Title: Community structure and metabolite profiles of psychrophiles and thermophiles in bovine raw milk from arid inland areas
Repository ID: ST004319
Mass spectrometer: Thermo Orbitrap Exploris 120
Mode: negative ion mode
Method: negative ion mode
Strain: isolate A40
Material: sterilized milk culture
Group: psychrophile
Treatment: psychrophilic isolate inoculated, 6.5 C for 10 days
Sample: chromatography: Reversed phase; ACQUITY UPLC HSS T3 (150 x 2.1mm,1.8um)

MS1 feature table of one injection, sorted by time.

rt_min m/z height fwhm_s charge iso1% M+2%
6.61 492.3446 6.5e5 36 - - -
6.62 791.1850 3.7e5 6 1 22 -
6.63 439.2143 2.7e5 7 1 29 -
6.64 116.9290 2.6e6 9 - - -
6.64 855.1971 2.9e5 5 1 29 -
6.65 269.2496 3.0e5 6 1 19 -
6.66 919.2095 3.5e5 5 1 30 -
6.66 443.2485 3.9e5 16 1 32 -
6.66 415.2325 3.0e5 2 1 26 -
6.68 299.2603 8.0e5 4 1 22 -
6.68 983.2220 2.5e5 4 - - -
6.69 116.9290 3.6e6 3 - - -
6.69 471.3496 5.7e5 2 1 40 -
6.70 423.2191 1.3e6 3 1 27 -
6.71 165.0415 1.3e7 3 1 4 7
6.71 166.0410 1.2e6 2 1 9 -
6.71 149.0101 1.0e6 2 - - -
6.71 387.0984 8.2e5 3 1 32 18
6.71 433.1042 7.6e5 2 1 37 23
6.71 423.0754 3.9e5 2 1 29 51
6.72 477.3634 2.5e6 2 1 29 -
6.72 477.3063 4.8e5 3 1 35 -
6.72 619.4237 7.5e5 11 1 43 -
6.72 269.2132 2.7e5 4 1 20 -
6.73 116.9290 7.3e6 2 - - -
6.73 465.3059 2.9e6 2 1 32 -
6.73 747.5693 2.4e5 17 - - -
6.73 828.5790 2.1e5 18 - - -
6.74 403.3078 1.6e6 6 1 25 -
6.74 831.6002 3.4e5 20 - - -
6.74 447.2198 2.3e5 16 - - -
6.75 116.9290 9.2e6 1 - - -
6.75 806.5888 4.8e5 22 - - -
6.75 822.5834 3.0e5 16 1 53 -
6.75 393.2796 2.9e5 4 - - -
6.75 205.1604 4.8e5 2 - - -
6.75 845.6790 2.7e5 18 - - -
6.75 587.1276 2.6e5 51 1 46 -
6.75 369.1603 3.7e6 48 - - -
6.75 854.5945 2.5e5 18 - - -
6.76 680.4442 3.4e5 2 1 41 -
6.76 283.1715 2.4e5 2 - - -
6.76 397.3701 2.3e5 22 - - -
6.76 445.2231 5.6e5 27 - - -
6.77 479.3217 2.6e6 2 1 32 -
6.77 858.6254 5.2e5 17 - - -
6.77 325.2184 2.9e5 3 - - -
6.77 371.2241 8.6e5 2 1 20 -
6.77 606.4437 6.4e5 3 1 37 -
6.77 295.2289 5.2e5 3 - - -
6.77 201.0412 4.1e5 108 - - -
6.77 588.4330 2.6e5 3 - - -
6.77 547.3311 2.4e5 3 - - -
6.77 593.3383 2.4e5 2 - - -
6.78 250.1457 1.7e6 2 1 14 -
6.78 117.9291 1.6e6 4 - - -
6.78 511.3481 6.2e5 2 1 35 -
6.78 531.4284 4.8e5 8 - - -
6.78 589.3445 3.5e5 2 1 32 -
6.78 467.3215 3.7e5 2 - - -
6.79 551.3433 2.2e6 2 1 34 -
6.79 311.2028 1.7e6 3 1 22 -
6.79 462.2334 4.7e5 2 1 30 -
6.79 832.6649 4.2e5 15 - - -
6.79 576.4327 1.7e6 2 1 34 -
6.79 592.3702 1.4e6 2 1 39 10
6.79 439.2161 4.4e5 3 1 36 -
6.79 695.2594 3.2e5 2 1 48 -
6.79 395.2276 2.4e5 3 - - -
6.80 857.6814 1.8e6 18 - - -
6.80 742.5436 5.4e5 22 - - -
6.80 778.5635 3.0e5 15 - - -
6.80 515.2191 2.7e5 28 - - -
6.80 860.6398 2.2e5 15 - - -
6.80 804.5792 1.8e6 24 1 49 -
6.80 831.6628 7.5e5 22 - - -
6.80 834.6180 6.9e5 22 - - -
6.80 802.5640 4.5e5 21 - - -
6.81 117.9291 1.9e6 2 - - -
6.81 700.6115 4.0e5 24 - - -
6.82 225.1867 4.7e5 2 - - -
6.82 788.5512 2.7e5 22 - - -
6.82 842.5936 2.3e5 14 - - -
6.82 577.4506 2.5e5 6 - - -
6.83 116.9290 1.8e7 5 - - -
6.83 323.1727 3.9e5 2 - - -
6.83 738.5107 2.4e5 16 - - -
6.83 347.1726 6.5e6 2 1 21 5
6.83 858.6814 9.3e5 22 1 51 -
6.83 714.5113 7.3e5 26 - - -
6.83 301.1672 7.3e5 2 - - -
6.83 546.4221 5.6e5 2 1 39 -
6.83 722.4735 5.5e5 15 - - -
6.83 694.4582 5.1e5 2 - - -
6.83 337.1443 3.9e5 2 - - -
6.83 859.6286 2.9e5 17 - - -
6.83 699.6005 2.6e5 24 - - -
6.83 686.4803 2.5e5 21 - - -
6.84 832.6110 4.8e6 25 1 49 -
6.84 455.2517 3.2e6 30 - - -
